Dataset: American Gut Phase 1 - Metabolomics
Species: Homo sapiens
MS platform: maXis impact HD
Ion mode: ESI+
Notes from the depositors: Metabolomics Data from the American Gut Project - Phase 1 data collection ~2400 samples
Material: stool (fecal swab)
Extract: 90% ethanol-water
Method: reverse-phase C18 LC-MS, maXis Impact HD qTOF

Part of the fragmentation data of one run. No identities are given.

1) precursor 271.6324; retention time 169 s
{139.0522|9  145.0176|24  161.0657|40  163.0280|18  183.0770|20  189.0439|24  196.0855|23  205.0907|19  207.0533|36  218.0992|12  227.1038|30  233.0695|40  249.1175|100  251.0788|45}

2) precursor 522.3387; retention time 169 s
{89.0602|45  133.0862|45  177.1122|20  221.1375|7  503.3062|100  504.3103|23  505.3121|5  520.3331|85  522.3405|5}

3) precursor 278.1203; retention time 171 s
{138.0363|8  146.0413|13  160.0470|11  161.0651|16  163.0282|7  168.0562|22  183.0766|9  189.0408|9  196.0885|11  205.0206|8  205.0906|25  227.1060|33  249.1195|15  278.1205|100}

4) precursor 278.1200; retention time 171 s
{126.0440|10  152.0568|6  161.0609|6  163.0278|6  168.0568|14  177.0409|7  207.0473|7  225.0930|7  227.1070|8  227.1390|6  251.0815|17  256.1048|13  261.1453|8  278.1205|100}

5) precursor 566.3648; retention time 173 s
{89.0602|38  133.0863|41  177.1125|14  547.3326|66  548.3361|16  549.3370|4  564.3593|100  566.3677|6}

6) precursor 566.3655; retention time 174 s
{89.0601|35  133.0862|36  177.1120|15  221.1389|4  547.3325|63  548.3353|15  564.3590|100  566.3657|5}

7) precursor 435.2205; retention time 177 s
{89.0574|4  90.0630|4  133.0853|3  135.0199|6  166.0953|4  189.0512|4  241.0656|4  274.1173|4  331.9980|4  394.0642|3  399.1905|5  424.7444|3  433.1974|14  435.2173|100}

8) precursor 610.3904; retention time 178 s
{89.0600|31  133.0862|34  177.1123|12  591.3591|44  592.3610|13  608.3851|100  610.3901|7}

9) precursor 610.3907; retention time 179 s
{89.0600|28  133.0862|33  177.1120|12  591.3589|40  592.3622|11  608.3840|100  610.3903|5}

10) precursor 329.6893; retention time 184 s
{89.0607|100  122.0615|10  133.0877|53  144.0749|57  166.0912|100  173.0825|9  177.1100|33  184.0771|8  188.0995|22  210.1186|14  221.1385|19  232.1323|10  294.0941|8  313.1203|8}

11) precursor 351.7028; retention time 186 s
{89.0599|100  122.0633|4  133.0860|43  134.0888|5  144.0774|46  166.0907|50  177.1123|29  188.1047|22  210.1187|11  221.1398|11}

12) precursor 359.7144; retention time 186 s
{89.0593|100  133.0857|51  144.0777|28  166.0896|49  177.1123|38  188.1043|51  189.0438|18  207.0539|29  232.1279|19  233.0697|24  240.1149|20  321.1218|18  337.1676|28  351.2020|33}

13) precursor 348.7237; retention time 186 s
{80.0554|6  89.0602|100  124.0832|6  133.0861|80  144.0779|24  146.0953|6  155.0992|12  166.0907|22  168.1067|6  177.1121|48  188.1045|20  199.1252|11  221.1395|21  340.2060|6}

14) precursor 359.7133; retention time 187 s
{89.0594|100  133.0860|85  144.0768|34  166.0911|70  177.1128|30  188.1035|48  189.0446|17  207.0527|18  210.1147|36  233.0707|23  251.0834|14  337.1696|33  351.1993|37  351.7007|15}

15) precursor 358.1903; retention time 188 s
{89.0594|79  103.0412|58  104.0451|29  124.0826|27  131.0687|33  133.0871|100  144.0800|32  151.0657|30  166.0882|58  173.0800|54  177.1123|42  207.0554|51  210.1204|30  351.1994|44}

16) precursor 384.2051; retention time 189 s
{89.0605|9  133.0862|7  144.0777|4  166.0910|4  188.1027|3  210.1165|3  232.1301|2  359.6927|1  373.2184|1  373.7155|2  375.2026|2  381.7020|5  382.2001|5  384.2057|100}

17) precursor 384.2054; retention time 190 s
{87.0456|1  89.0608|5  90.0620|1  133.0849|4  144.0777|3  166.0911|3  177.1140|3  188.1070|2  232.1276|1  254.1451|1  373.2136|1  381.6977|6  382.1973|3  384.2050|100}

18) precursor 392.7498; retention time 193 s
{80.0540|8  89.0599|100  102.0678|7  133.0860|71  144.0776|13  155.1006|14  166.0907|13  177.1122|51  188.1004|9  199.1277|15  210.1189|8  221.1379|22  265.1637|9  391.1944|28}

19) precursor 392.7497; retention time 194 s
{89.0599|100  124.0803|8  133.0861|92  144.0801|13  155.0989|17  166.0890|20  177.1132|54  188.1046|15  199.1261|9  221.1378|17  232.1308|9  243.1561|8  384.2347|13  391.1954|8}

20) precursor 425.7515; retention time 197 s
{89.0601|100  133.0863|66  144.0777|36  166.0904|51  177.1113|35  188.1035|38  210.1186|24  221.1402|13  232.1299|31  254.1423|31  276.1557|14  406.7522|9  417.2400|73  417.7466|25}

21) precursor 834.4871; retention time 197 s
{89.0590|4  133.0866|2  189.0556|2  242.1569|2  319.1468|2  409.4461|3  444.7697|2  633.3572|2  684.9871|2  803.0642|2  830.5128|2  830.5861|2  831.4131|3  834.4763|100}

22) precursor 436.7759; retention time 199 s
{80.0552|17  89.0597|100  131.0693|9  133.0855|81  155.1005|11  166.0912|24  177.1120|50  188.1046|14  199.1273|17  210.1150|10  221.1383|17  243.1530|8  428.2628|9  435.2211|24}

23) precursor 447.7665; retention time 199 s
{87.0443|11  89.0609|90  133.0858|100  144.0789|35  166.0931|30  177.1128|42  188.1033|77  210.1168|33  221.1390|27  232.1281|20  254.1446|29  428.2589|13  439.2546|70  439.7574|36}

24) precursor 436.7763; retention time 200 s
{80.0537|13  89.0602|79  102.0669|15  103.0404|16  133.0859|100  144.0789|28  155.0992|27  166.0911|23  177.1119|58  188.1031|14  199.1258|17  210.1160|15  221.1401|20  243.1550|10}

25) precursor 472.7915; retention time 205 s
{80.0544|9  87.0419|11  89.0600|100  102.0693|25  124.0800|12  133.0858|95  146.0945|9  155.1017|31  175.0928|7  177.1116|71  199.1251|14  221.1369|34  243.1518|10  309.1864|7}

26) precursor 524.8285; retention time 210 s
{89.0602|100  133.0863|77  166.0898|33  177.1133|42  188.1043|32  199.1279|14  210.1148|24  221.1399|35  232.1287|14  243.1507|14  254.1430|12  265.1644|21  523.2745|39  524.8352|12}

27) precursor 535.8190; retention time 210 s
{89.0601|97  133.0858|100  144.0772|27  166.0905|45  177.1122|55  188.1038|40  210.1200|29  232.1285|39  254.1419|37  276.1533|28  524.8251|23  527.3065|91  527.8063|52  535.8112|75}

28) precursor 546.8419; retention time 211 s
{89.0599|100  124.0802|12  133.0854|93  144.0771|14  166.0915|25  177.1125|44  188.1042|20  210.1164|24  221.1393|30  232.1278|13  243.1510|15  265.1635|15  545.2875|49  546.8436|13}

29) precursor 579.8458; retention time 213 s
{89.0599|62  133.0863|95  144.0800|23  166.0896|23  177.1119|38  210.1162|22  254.1433|30  276.1576|20  568.8584|38  571.3311|67  571.8354|52  577.3680|23  577.8730|18  579.8414|100}

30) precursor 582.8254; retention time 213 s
{89.0592|18  133.0861|22  166.0904|7  177.1121|12  188.1050|8  210.1174|6  254.1438|7  571.3334|21  571.8315|15  579.3176|7  579.8419|25  580.3441|16  580.8444|9  582.8258|100}

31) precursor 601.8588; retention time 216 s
{89.0603|38  133.0863|43  177.1142|17  178.1136|11  188.1035|15  210.1152|13  254.1420|15  276.1576|12  590.8699|23  591.3705|16  593.3475|48  593.8516|24  599.8903|18  601.8602|100}

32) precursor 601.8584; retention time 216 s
{89.0602|71  102.0682|14  103.0376|12  133.0861|100  144.0769|14  155.0982|24  177.1130|46  199.1264|17  221.1400|34  265.1631|15  593.3499|24  593.8541|12  599.3873|11  601.8574|45}

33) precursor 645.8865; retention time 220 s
{89.0602|85  103.0407|15  113.0633|12  133.0857|85  144.0783|12  177.1131|42  221.1397|17  276.1505|12  635.3904|13  637.3733|17  637.8722|32  643.3973|24  644.0117|18  645.8903|100}

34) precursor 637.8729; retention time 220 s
{89.0602|100  131.0686|13  133.0859|83  155.1008|12  166.0901|29  177.1118|71  178.1164|12  188.1006|15  199.1263|19  210.1185|21  221.1415|25  254.1408|17  276.1537|11  635.8868|11}

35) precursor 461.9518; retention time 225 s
{80.0541|14  87.0423|10  89.0604|100  102.0675|28  111.0716|9  117.0893|7  124.0811|37  133.0858|89  146.0949|13  155.0981|32  175.0963|6  177.1119|75  221.1390|13  460.2446|7}

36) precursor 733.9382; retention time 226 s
{89.0588|25  133.0856|70  166.0906|14  177.1109|36  199.1268|14  353.2224|18  722.9440|26  723.9468|18  724.9539|11  731.4608|58  731.5139|13  731.9591|38  732.3628|11  733.9457|100}

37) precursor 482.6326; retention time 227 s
{80.0574|37  87.0425|19  89.0604|52  124.0803|29  131.0738|22  133.0863|100  166.0878|31  177.1116|45  188.1026|14  199.1244|35  215.1277|80  216.1363|18  221.1436|23  421.2521|15}

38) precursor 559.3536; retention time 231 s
{89.0609|13  133.0844|14  197.1181|6  215.1277|100  216.1326|8  259.1546|12  303.1810|7  347.2042|5  523.3077|16  524.3145|7  541.3247|14  557.3098|14  557.6522|6  559.3513|16}

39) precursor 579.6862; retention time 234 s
{80.0568|16  89.0602|93  124.0807|27  133.0859|100  146.0949|10  155.0984|14  166.0921|13  168.0992|9  177.1117|50  199.1274|29  221.1385|36  243.1523|15  254.1459|9  265.1672|9}

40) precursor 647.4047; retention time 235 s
{89.0596|8  125.0989|4  133.0872|12  197.1173|6  215.1280|100  216.1305|11  241.1430|5  259.1544|14  303.1774|12  347.2027|7  611.3668|5  629.3765|13  630.3778|6  647.4014|20}

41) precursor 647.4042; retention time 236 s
{89.0603|13  133.0871|11  197.1187|5  215.1286|100  216.1310|12  259.1534|14  303.1794|11  347.2054|7  611.3611|14  629.3729|13  647.4033|25}

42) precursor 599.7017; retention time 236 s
{89.0597|100  102.0678|15  124.0798|14  131.0726|15  133.0858|73  166.0918|14  168.1086|14  175.0987|15  177.1131|71  178.1122|16  188.1042|14  199.1233|13  215.1316|33  221.1403|73}

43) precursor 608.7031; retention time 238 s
{89.0601|72  124.0814|46  131.0695|13  133.0862|100  146.0900|15  155.0971|25  177.1099|33  178.1104|12  199.1261|36  210.1163|12  221.1398|39  243.1512|17  301.1458|12  309.1908|12}

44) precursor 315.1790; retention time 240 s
{131.0702|5  177.0556|7  186.1119|5  199.1257|6  205.0324|5  229.1315|26  232.1174|6  232.9252|5  235.8773|6  239.0828|7  251.1353|5  257.1436|7  313.1504|6  315.1797|100}

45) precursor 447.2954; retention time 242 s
{128.0692|6  156.1021|3  213.1633|4  325.1237|3  428.2620|5  428.3147|70  429.3177|21  445.2393|4  447.2932|100}

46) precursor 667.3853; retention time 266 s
{133.0888|12  143.1070|6  175.0779|6  177.1086|6  195.0935|8  287.1795|9  304.9228|7  393.1448|8  429.1960|7  441.1704|7  519.2734|8  664.8746|7  665.1888|9  667.3942|100}

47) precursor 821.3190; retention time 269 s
{133.0887|9  168.0963|13  181.1011|11  183.1168|13  190.1169|10  198.0228|8  287.1528|8  298.9984|8  396.1830|11  443.2310|8  628.8632|9  675.7070|12  775.4323|8  821.3218|100}

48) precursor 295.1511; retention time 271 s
{95.0474|5  97.0651|5  109.9679|5  118.9200|6  131.0869|7  155.0083|4  177.1279|8  216.0688|5  235.1289|27  268.7858|7  277.0521|5  291.1128|4  293.1545|4  295.1472|100}

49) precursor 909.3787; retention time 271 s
{151.0750|8  187.1346|10  237.0727|8  305.1236|9  429.1168|21  498.7079|8  503.3045|9  695.5854|10  723.2001|10  792.8341|9  810.7861|9  905.3962|10  906.4198|16  909.3740|100}

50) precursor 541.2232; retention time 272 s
{89.0608|25  93.0726|14  159.1167|15  177.1121|23  217.1311|12  221.1391|15  271.2754|13  301.1412|27  361.1584|28  421.1803|17  481.2048|27  538.2415|24  539.2092|21  541.2238|100}

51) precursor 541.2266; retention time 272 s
{87.0461|20  117.0509|13  132.0903|11  183.1150|27  219.1397|15  225.1857|13  236.1265|13  237.0779|14  241.1172|15  361.1638|15  538.3029|18  539.2173|23  539.2559|14  541.2281|100}

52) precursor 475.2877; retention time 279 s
{93.0711|43  119.0886|32  123.0782|35  134.0685|32  147.1162|35  150.1420|33  154.1276|36  201.1287|32  204.0608|35  330.0483|44  339.1767|45  429.1053|37  431.0721|36  473.2810|100}

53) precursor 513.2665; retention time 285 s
{89.0581|8  133.0934|10  171.1365|7  198.0554|7  241.0867|7  242.1901|7  425.1962|15  443.2091|26  461.2164|36  462.2256|9  489.2161|16  490.2330|7  511.2492|11  513.2620|100}

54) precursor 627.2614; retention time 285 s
{80.0558|10  133.0849|23  152.9946|9  241.1811|23  245.9421|10  290.9302|17  387.1733|14  505.2013|12  567.2469|9  612.4302|10  624.0351|100  625.0324|23  625.2537|24  627.2650|91}

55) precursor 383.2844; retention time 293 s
{171.1381|100  172.1411|11  365.2552|13}

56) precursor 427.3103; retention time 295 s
{171.1385|100  172.1421|11  409.2796|15}

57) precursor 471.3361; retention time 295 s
{133.0864|4  171.1383|100  172.1412|10  453.3056|19  454.3101|5}

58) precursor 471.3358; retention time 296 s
{171.1381|100  172.1421|12  453.3062|16}

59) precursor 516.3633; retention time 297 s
{89.0601|4  133.0861|5  171.1384|100  172.1416|11  497.3310|16  514.3590|22}

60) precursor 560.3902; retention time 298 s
{89.0603|4  133.0860|5  171.1384|100  172.1418|12  541.3583|16  542.3625|4  558.3846|36}
